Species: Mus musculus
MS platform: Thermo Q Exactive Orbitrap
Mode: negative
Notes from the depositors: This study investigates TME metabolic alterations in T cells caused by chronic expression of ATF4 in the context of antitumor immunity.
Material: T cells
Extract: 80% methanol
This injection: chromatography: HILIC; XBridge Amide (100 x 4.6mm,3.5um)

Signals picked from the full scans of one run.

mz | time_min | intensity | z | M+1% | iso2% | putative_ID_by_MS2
96.9696 | 13.69 | 1.2e6 | - | - | - |
128.0354 | 13.72 | 3.6e6 | - | - | - |
60.0170 | 13.72 | 1.7e6 | - | - | - |
89.0247 | 13.78 | 3.0e7 | 1 | 0 | - |
131.0908 | 13.78 | 1.4e6 | - | - | - |
88.0407 | 13.78 | 6.8e5 | - | - | - |
481.9771 | 13.78 | 5.4e5 | - | - | - |
60.0171 | 13.87 | 1.6e6 | - | - | - |
117.0193 | 13.93 | 5.9e5 | - | - | - |
60.0171 | 14.01 | 1.7e6 | 1 | 1 | - |
88.0407 | 14.01 | 7.0e5 | - | - | - |
74.0248 | 14.01 | 6.7e5 | - | - | - |
89.0247 | 14.31 | 3.0e7 | - | - | - |
128.0354 | 14.33 | 3.9e6 | - | - | - |
88.0407 | 14.33 | 7.2e5 | 1 | 4 | - |
521.9830 | 14.42 | 4.6e5 | 1 | 13 | - |
60.0171 | 14.45 | 1.4e6 | 1 | 1 | - |
60.0170 | 14.51 | 1.6e6 | 1 | 1 | - |
89.0246 | 14.54 | 3.4e7 | 1 | 0 | - |
75.0089 | 14.54 | 8.0e5 | - | - | - |
164.0717 | 14.57 | 2.5e6 | - | - | - |
131.0713 | 14.57 | 2.5e6 | - | - | - |
121.0295 | 14.57 | 1.0e6 | - | - | - |
74.0249 | 14.57 | 6.7e5 | - | - | - |
87.0090 | 14.57 | 6.6e5 | - | - | - |
60.0171 | 14.60 | 1.6e6 | - | - | - |
88.0407 | 14.60 | 7.2e5 | - | - | - |
92.0346 | 14.74 | 4.8e5 | - | - | - |
117.0193 | 14.77 | 6.1e5 | - | - | - |
60.0171 | 14.95 | 1.6e6 | 1 | 1 | - |
75.0089 | 14.95 | 8.1e5 | - | - | - |
88.0407 | 14.95 | 7.2e5 | - | - | - | C3H6NO2-
89.0246 | 14.98 | 3.2e7 | 1 | 3 | - |
74.0249 | 14.98 | 6.6e5 | - | - | - |
117.0193 | 15.03 | 5.9e5 | - | - | - |
128.0354 | 15.06 | 3.7e6 | - | - | - |
74.0248 | 15.09 | 6.0e5 | - | - | - |
60.0171 | 15.15 | 1.5e6 | 1 | 1 | - |
74.0248 | 15.21 | 6.0e5 | - | - | - |
74.0248 | 15.30 | 6.2e5 | - | - | - |
88.0407 | 15.33 | 6.9e5 | - | - | - |
117.0193 | 15.33 | 5.9e5 | - | - | - | C4H5O4-
60.0170 | 15.38 | 1.6e6 | 1 | 1 | - |
89.0246 | 15.44 | 3.3e7 | 1 | 3 | - |
96.9696 | 15.47 | 9.8e5 | - | - | - |
60.0171 | 15.56 | 1.6e6 | 1 | 1 | - |
117.0193 | 15.56 | 6.5e5 | - | - | - |
96.9696 | 15.62 | 9.1e5 | - | - | - |
92.0346 | 15.62 | 5.2e5 | - | - | - |
74.0249 | 15.65 | 6.3e5 | 1 | 3 | - |
89.0246 | 15.68 | 3.5e7 | - | - | - |
128.0354 | 15.76 | 3.7e6 | - | - | - |
131.0713 | 15.76 | 2.5e6 | - | - | - |
90.0279 | 15.82 | 1.1e6 | - | - | - |
128.0354 | 15.88 | 3.9e6 | - | - | - |
87.0090 | 15.88 | 7.1e5 | - | - | - |
117.0193 | 15.88 | 6.0e5 | - | - | - | C4H5O4-
89.0246 | 15.97 | 3.4e7 | - | - | - |
117.0193 | 15.97 | 6.0e5 | - | - | - | C4H5O4-
114.0560 | 15.97 | 5.3e5 | - | - | - |
75.0089 | 16.02 | 8.6e5 | - | - | - |
131.0907 | 16.05 | 1.6e6 | - | - | - |
89.0246 | 16.08 | 3.2e7 | - | - | - |
60.0171 | 16.20 | 1.4e6 | - | - | - |
89.0247 | 16.34 | 3.3e7 | - | - | - |
60.0170 | 16.37 | 1.6e6 | - | - | - |
117.0193 | 16.37 | 6.0e5 | - | - | - | C4H5O4-
74.0248 | 16.49 | 6.1e5 | 1 | 3 | - |
60.0171 | 16.52 | 1.5e6 | 1 | 1 | - |
96.9696 | 16.55 | 9.7e5 | - | - | - |
131.0713 | 16.66 | 2.6e6 | - | - | - |
87.0090 | 16.66 | 7.7e5 | - | - | - |
74.0248 | 16.66 | 5.9e5 | - | - | - |
117.0193 | 16.69 | 6.0e5 | - | - | - | C4H5O4-
89.0246 | 16.72 | 3.5e7 | - | - | - |
115.0400 | 16.75 | 4.6e5 | - | - | - |
96.9696 | 16.78 | 8.6e5 | - | - | - |
60.0170 | 16.81 | 1.5e6 | 1 | 1 | - |
89.0246 | 16.95 | 3.4e7 | 1 | 4 | - |
173.1044 | 16.95 | 1.0e6 | 1 | 5 | - | C6H14N4O2 [M-H]-
89.0247 | 17.13 | 3.3e7 | 1 | 0 | - |
60.0171 | 17.13 | 1.5e6 | - | - | - |
121.0295 | 17.15 | 1.0e6 | - | - | - |
87.0090 | 17.15 | 7.1e5 | - | - | - |
88.0407 | 17.15 | 7.0e5 | - | - | - | C3H6NO2-
102.0196 | 17.15 | 5.4e5 | - | - | - |
92.0346 | 17.15 | 5.3e5 | - | - | - |
89.0246 | 17.18 | 3.6e7 | - | - | - |
116.0717 | 17.18 | 8.6e6 | - | - | - | C5H10NO2-
117.0193 | 17.18 | 6.4e5 | - | - | - | C4H5O4-
74.0248 | 17.18 | 5.9e5 | - | - | - |
60.0170 | 17.21 | 1.6e6 | - | - | - |
128.0354 | 17.24 | 3.6e6 | - | - | - |
96.9696 | 17.33 | 8.4e5 | - | - | - |
60.0171 | 17.36 | 1.5e6 | - | - | - |
74.0249 | 17.36 | 6.0e5 | - | - | - |
89.0246 | 17.42 | 3.3e7 | - | - | - |
74.0248 | 17.47 | 5.6e5 | - | - | - |
129.0558 | 17.50 | 3.5e6 | - | - | - |
131.0713 | 17.50 | 2.8e6 | - | - | - |
